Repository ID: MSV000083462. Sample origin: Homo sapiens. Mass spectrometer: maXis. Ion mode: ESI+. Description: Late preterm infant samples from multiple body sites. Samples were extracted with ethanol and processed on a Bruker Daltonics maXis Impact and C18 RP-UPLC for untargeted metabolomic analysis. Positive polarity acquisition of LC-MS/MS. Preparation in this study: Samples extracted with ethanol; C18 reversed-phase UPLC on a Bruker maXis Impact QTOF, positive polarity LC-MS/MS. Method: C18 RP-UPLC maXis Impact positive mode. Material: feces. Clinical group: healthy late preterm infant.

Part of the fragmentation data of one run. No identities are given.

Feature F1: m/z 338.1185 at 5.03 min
strong (>30%): 110.0744 156.0820
medium (5-30%): 93.0731 95.0519 95.0886 105.0372 105.0745 111.0776 135.0809 149.0656 151.0803 153.0972 163.0795 165.0958 165.1316 168.1458 179.0061 215.0302 247.0922 285.1113 320.2305 336.1982 338.1170

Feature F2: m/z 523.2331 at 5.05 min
strong (>30%): 403.1860 463.2077 521.3480 523.2315
medium (5-30%): 107.0895 117.0737 121.0688 129.0736 135.0851 137.0984 143.0891 143.1109 153.0932 157.1050 159.1228 163.0806 173.1260 183.1207 185.1061 195.1113 201.1345 202.1353 221.1232 223.1153 239.1325 247.0928 261.1165 261.1556 283.1339 283.1564 321.1799 343.1627 387.2157 404.1858 464.2115 520.3469

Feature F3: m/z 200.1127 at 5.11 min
strong (>30%): 109.0554
medium (5-30%): 106.0680 107.0758 108.0474 185.0892 200.1124
weak (<5%): 80.0516 110.0587 167.0783

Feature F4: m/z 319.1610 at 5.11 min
strong (>30%): 319.1612
medium (5-30%): 105.0362 109.1041 149.0643 150.0689 197.1199 215.0281
weak (<5%): 91.0563 95.0878 106.0390 107.0885 145.1062 151.0739 163.0818 179.0080 197.0148 284.1724 302.1806

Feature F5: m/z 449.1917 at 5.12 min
strong (>30%): 449.1925
medium (5-30%): 149.0643 229.0744 333.1035 447.2517 447.2865
weak (<5%): 93.0735 105.0366 123.0502 123.0852 125.1007 131.0885 139.1151 147.0839 147.1227 151.1165 153.0969 155.1114 163.0808 189.1162 203.1332 227.1304 230.0765 233.0857 241.1515 245.1478 247.1055 259.1631 261.1172 271.2150 293.1802 334.1044 351.2208 361.1383 411.2487 446.2728

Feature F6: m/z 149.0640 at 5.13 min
strong (>30%): 95.0522 105.0389
medium (5-30%): 77.0411 106.0393 149.0643
weak (<5%): 96.0550

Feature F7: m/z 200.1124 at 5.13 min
strong (>30%): 109.0557 200.1118
medium (5-30%): 106.0680 107.0760 108.0471 110.0597 185.0885
weak (<5%): 79.0576 80.0530 81.0370 91.0559 129.0733 154.0688 155.0779 167.0772 184.0803 198.0942

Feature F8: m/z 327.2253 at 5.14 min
strong (>30%): 121.0317 149.0643 165.0596
medium (5-30%): 81.0730 83.0882 93.0705 95.0530 95.0879 105.0362 105.0727 107.0885 109.1043 111.0828 121.1051 123.0466 123.0850 125.1005 129.0721 131.0902 133.1042 135.1210 137.0995 139.0774 139.1155 145.1054 149.0996 151.1154 155.1116 163.1151 165.1331 193.1272 197.0169 275.2059 291.2037
weak (<5%): 153.0964 159.1202

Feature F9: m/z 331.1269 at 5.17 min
strong (>30%): 121.0318 149.0637 165.0593
medium (5-30%): 105.0366 122.0348 150.0676 166.0621

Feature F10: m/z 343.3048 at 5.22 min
strong (>30%): 105.0363 163.0797 240.2385
medium (5-30%): 183.1786 241.2410
weak (<5%): 95.0892 97.1034 106.0410 107.0508 109.1031 125.0990 137.1006 149.0614 161.1016 164.0828 209.0653 247.0913

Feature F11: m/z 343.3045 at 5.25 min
strong (>30%): 105.0364 163.0801 240.2387
medium (5-30%): 93.0732 97.1052 106.0385 107.0888 109.1043 149.0630 163.1210 164.0833 209.0634 215.0269 241.2422
weak (<5%): 79.0576 83.0894 85.0653 91.0549 95.0883 121.0285 125.1009 131.0903 133.0665 133.1042 135.0833 137.1002 145.1061 147.1190 163.0310 165.0575 175.0766 175.1103 197.0172 217.0813 245.0756 291.2003

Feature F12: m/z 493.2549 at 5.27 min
strong (>30%): 249.1159 493.2549
medium (5-30%): 149.0638 149.1032 159.1210 163.1171 167.0741 171.1058 245.1421 250.1181 261.1184 267.1296 305.1434 306.1495 490.3560 491.2747 491.3135
weak (<5%): 105.0347 119.0876 125.1000 127.1164 133.1039 137.1019 151.0816 159.0822 189.0965 189.1166 227.1339 233.0839 237.1564 249.1501 281.1850 285.0772 317.1811 349.2131 490.2664

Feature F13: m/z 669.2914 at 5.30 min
strong (>30%): 549.2463 609.2690 669.2920
medium (5-30%): 169.1060 227.1480 287.1725 337.1132 337.2065 353.1090 353.2030 387.1766 429.1992 489.2231 550.2481 610.2711
weak (<5%): 129.0723 143.0838 157.1051 183.1199 228.1532 288.1731 309.1556 338.1168 338.2074 347.1960 354.1164 354.2067 369.1772 371.1884 490.2274 551.2435 611.2744 666.3535 666.3979 667.3450 667.4128

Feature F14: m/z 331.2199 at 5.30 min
strong (>30%): 149.0633
medium (5-30%): 83.0892 97.1035 105.0361 107.0899 121.0321 125.0995 150.0679 153.0959 165.0585 171.1068 189.1174
weak (<5%): 79.0565 81.0727 93.0740 95.0882 106.0378 109.1045 113.1015 121.1021 126.1034 133.1033 135.0829 135.1191 147.1193 149.1000 151.1149 157.1052 159.1205 185.1229 277.1853 279.1994 293.2194

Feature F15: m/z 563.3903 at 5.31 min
strong (>30%): 563.3910
medium (5-30%): 561.3568
weak (<5%): 125.1006 151.1161 171.1072 189.1201 213.1174 217.1500 227.1328 233.0860 245.1454 261.1172 293.2185 323.1898 337.1137 349.2063 351.2193 352.2292 353.1095 353.1721 353.2074 355.1856 371.1860 373.1941 385.3211 397.2294 447.2847 560.3409

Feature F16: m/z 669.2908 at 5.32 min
strong (>30%): 549.2454 609.2687 669.2923
medium (5-30%): 169.1052 227.1489 287.1698 353.2047 429.2000 489.2212 550.2500 610.2721
weak (<5%): 95.0521 131.0898 133.1049 143.0912 147.0841 170.1082 183.1203 228.1516 245.1543 288.1780 309.1541 337.1150 337.2113 347.1943 353.1072 369.1750 370.1831 371.1796 387.1813 409.1711 430.2033 490.2210 551.2522 611.2714 667.3619

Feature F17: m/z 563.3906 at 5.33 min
strong (>30%): 563.3904
medium (5-30%): 561.3519
weak (<5%): 97.1055 105.0726 107.0882 109.1049 125.1000 129.0581 155.1088 159.1189 163.0824 189.1169 217.1483 227.1359 245.1470 251.1328 261.1137 262.1238 277.1844 321.1760 323.1899 325.2068 337.1133 351.2247 353.2034 371.1903 381.2954 415.2471 416.2487 421.2716 447.2817 503.3103 505.3271 525.2944 560.3414 561.2418

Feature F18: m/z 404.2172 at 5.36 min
strong (>30%): 105.0724 121.0682
medium (5-30%): 93.0731 95.0508 105.0386 111.0467 119.0536 122.0721 129.0583 229.1467
weak (<5%): 67.0573 83.0506 85.0302 91.0440 91.0571 95.0908 106.0774 107.0900 109.0667 109.1031 119.0843 135.1212 145.1044 147.0692 163.0778 163.1172 171.1077 187.0754 247.0894 267.1283 401.3010

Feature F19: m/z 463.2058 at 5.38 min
strong (>30%): 463.2049
medium (5-30%): 233.0830 347.1194
weak (<5%): 95.0869 105.0364 109.1035 129.0555 131.0862 133.1037 135.0853 147.1202 149.0632 159.1188 161.1021 162.1385 191.1153 227.1361 234.0940 235.1048 243.0894 245.0705 259.0968 261.1159 271.1270 348.1219 349.1241 460.2811 461.2272 461.2588

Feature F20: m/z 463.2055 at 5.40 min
strong (>30%): 463.2065
medium (5-30%): 243.0904 347.1176
weak (<5%): 95.0876 97.1032 99.0458 101.0623 105.0372 105.0738 107.0887 121.1043 123.0831 125.0981 135.1206 139.1142 149.0641 150.0667 153.1306 163.1177 189.1168 227.1353 233.0861 241.1467 244.0925 245.1473 247.0959 255.1625 261.1127 341.1694 347.0638 348.1220 443.2766 460.2840 460.3434 461.2652 461.3500

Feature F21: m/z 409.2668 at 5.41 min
strong (>30%): 409.2650
medium (5-30%): 407.2487
weak (<5%): 105.0371 119.0863 123.0819 125.0979 133.1053 145.1055 147.1205 149.0266 151.1167 169.1052 193.1282 269.1457 333.1822 351.2327

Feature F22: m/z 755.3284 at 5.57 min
strong (>30%): 695.3044 755.3277
medium (5-30%): 253.1647 313.1870 475.1808 515.2393 575.2574 635.2828 636.2838 696.3071
weak (<5%): 95.0515 131.0894 169.1020 195.1216 235.1586 241.1374 254.1680 299.1463 314.1911 373.2050 385.2009 386.2039 395.1875 409.1721 409.2691 410.2702 455.2166 475.1288 516.2352 576.2596 577.2592 637.2944 697.3126 753.4286 753.4631 753.5153

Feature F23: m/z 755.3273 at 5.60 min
strong (>30%): 695.3043 755.3279
medium (5-30%): 253.1631 299.1454 313.1877 475.1843 515.2375 575.2582 635.2815 636.2832 696.3083
weak (<5%): 93.0721 145.1050 169.1062 195.1185 235.1506 241.1373 254.1669 314.1898 369.1977 373.2049 385.1984 395.1900 409.2644 433.2256 445.2404 455.2132 457.1743 516.2369 576.2660 577.2641 637.2911 695.1547 697.3156 753.3129 753.4988

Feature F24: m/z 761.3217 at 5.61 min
strong (>30%): 299.1459 475.1819
medium (5-30%): 300.1492 457.1691 476.1848
weak (<5%): 241.1377 458.1727 477.1843

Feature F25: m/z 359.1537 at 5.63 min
strong (>30%): 105.0345 147.0476 163.0785 359.1545
medium (5-30%): 81.0735 93.0729 95.0888 105.0735 121.1046 125.0994 143.0718 148.0491 149.0640 150.0638 151.1152 164.0827 191.0748 215.0289 237.1073 245.0781 275.1274

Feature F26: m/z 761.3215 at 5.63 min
strong (>30%): 299.1449 475.1820
medium (5-30%): 300.1488 457.1702 476.1864
weak (<5%): 241.1379 301.1579 379.1255 409.2653 445.2378 477.1871 759.4475

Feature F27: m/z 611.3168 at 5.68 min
strong (>30%): 611.3167
medium (5-30%): 423.2086 424.2126 437.2233
weak (<5%): 97.1036 125.0983 133.0900 145.1036 149.0643 157.0905 171.1073 177.1193 189.1149 197.0849 211.0983 213.1175 223.1334 227.1350 228.1372 231.1244 255.1136 261.1139 299.1509 303.1272 333.2114 337.1138 363.2199 365.1454 371.2147 385.1894 401.2314 415.2378 439.2368 475.1835 608.3574 609.3632

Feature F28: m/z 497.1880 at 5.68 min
strong (>30%): 497.1893
medium (5-30%): 233.0831 261.1156 381.1023 382.1055
weak (<5%): 89.0601 105.0369 109.1048 125.0985 133.0877 139.0764 149.0649 150.0646 153.0932 155.1089 157.0863 159.1196 193.1265 215.0298 219.1433 234.0873 235.0913 262.1242 283.1785 291.2023 305.1053 306.1062 383.1092 494.2887 495.2690 495.3075

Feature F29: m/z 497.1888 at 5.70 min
strong (>30%): 233.0828 381.1029 497.1887
medium (5-30%): 382.1052
weak (<5%): 149.0625 157.0872 189.0184 234.0865 261.1149 277.0726 305.1065 383.1122 495.2987

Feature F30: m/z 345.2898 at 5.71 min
strong (>30%): 85.0307
medium (5-30%): 105.0365 144.1040 149.0625 163.0783 183.1785 285.2121 345.2901
weak (<5%): 86.0338 95.0881 109.1034 133.0306 286.2161

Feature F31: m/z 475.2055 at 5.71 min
strong (>30%): 149.0627
medium (5-30%): 105.0353 150.0662 163.0789 355.1783 429.3456 473.2641 473.3199
weak (<5%): 97.1040 105.0725 107.0885 125.0987 131.0893 133.0909 135.1191 139.0773 147.1182 149.0259 159.0679 161.0388 161.0657 164.0831 193.0903 233.0803 247.0875 257.1040 261.1126 262.1200 271.2115 275.1223 295.1451 361.1386 411.3292 415.1993 455.2983 472.2991

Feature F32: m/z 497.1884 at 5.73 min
strong (>30%): 497.1880
medium (5-30%): 129.0552 233.0830 261.1153 277.0734 381.1025
weak (<5%): 99.0837 105.0368 109.1016 121.0681 121.1024 125.0995 133.0889 135.1176 141.0938 157.0881 161.0406 163.0770 169.0958 193.1263 227.1346 234.0887 262.1161 263.0862 278.0787 283.1836 285.0680 293.2184 305.1068 375.1500 382.1064 383.1088 495.2636 495.3034 495.3414

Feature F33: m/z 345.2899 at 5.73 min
strong (>30%): 85.0307
medium (5-30%): 86.0338 105.0358 144.1046 163.0778 183.1789 285.2120 345.2905
weak (<5%): 95.0884 109.1020 123.1188 149.0625 229.1478 286.2136

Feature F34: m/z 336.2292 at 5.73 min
strong (>30%): 105.0374 149.0631 336.2295
medium (5-30%): 150.0646 163.0791 195.1047 197.0159 215.0260 217.0775 227.0630 229.0789 245.0669

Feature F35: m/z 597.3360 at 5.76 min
strong (>30%): 597.3368
medium (5-30%): 211.0953 227.1309 409.2276 410.2319 437.2212 595.3560
weak (<5%): 97.1036 125.0967 141.0935 149.0640 153.0933 163.0763 171.1052 183.1035 189.1153 193.0881 228.1332 245.1407 261.1122 267.1201 283.1614 285.1350 319.1484 349.2039 351.1932 369.2020 387.2460 395.2085 407.0640 411.2314 415.2463 438.2243 583.3173 594.3428 595.2490

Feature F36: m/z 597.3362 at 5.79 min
strong (>30%): 595.3573 597.3369
medium (5-30%): 125.0991 171.1051 211.0970 227.1329 369.2005 389.1795 409.2248 437.2190 594.3439
weak (<5%): 109.1022 115.0755 123.0840 133.0876 133.1015 135.0822 147.1186 163.0782 189.1174 245.1496 261.1175 263.0833 275.2001 281.1442 283.1581 285.1397 337.1130 351.2213 353.2158 371.2198 407.0688 407.2410 409.1628 438.2237 495.2674

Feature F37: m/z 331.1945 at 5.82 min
strong (>30%): 105.0358 149.0624
medium (5-30%): 150.0667 331.1959
weak (<5%): 67.0566 93.0719 95.0869 97.1027 109.1050 119.0871 135.1218 149.1351 247.0882 285.0697

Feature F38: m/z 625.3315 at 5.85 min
strong (>30%): 622.0408 625.3318
medium (5-30%): 211.0980 437.2225 438.2272 540.0168 623.0443
weak (<5%): 125.0977 189.1150 227.1309 393.9776 415.2409 455.9957 476.0017 477.9966 558.0251

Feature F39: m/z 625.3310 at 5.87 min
strong (>30%): 622.0405 625.3312
medium (5-30%): 211.0979 437.2216 540.0184 623.0436
weak (<5%): 173.1193 227.1325 277.2211 279.2366 393.9756 438.2251 476.0029 477.9974 558.0265

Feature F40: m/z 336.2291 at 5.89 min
strong (>30%): 149.0628 247.0945 294.2461 336.2249
medium (5-30%): 67.0544 79.0566 91.0566 105.0372 107.0872 197.0091 215.0274 217.0842 259.1750 276.2383 285.0662 287.1202 295.2517 334.2112
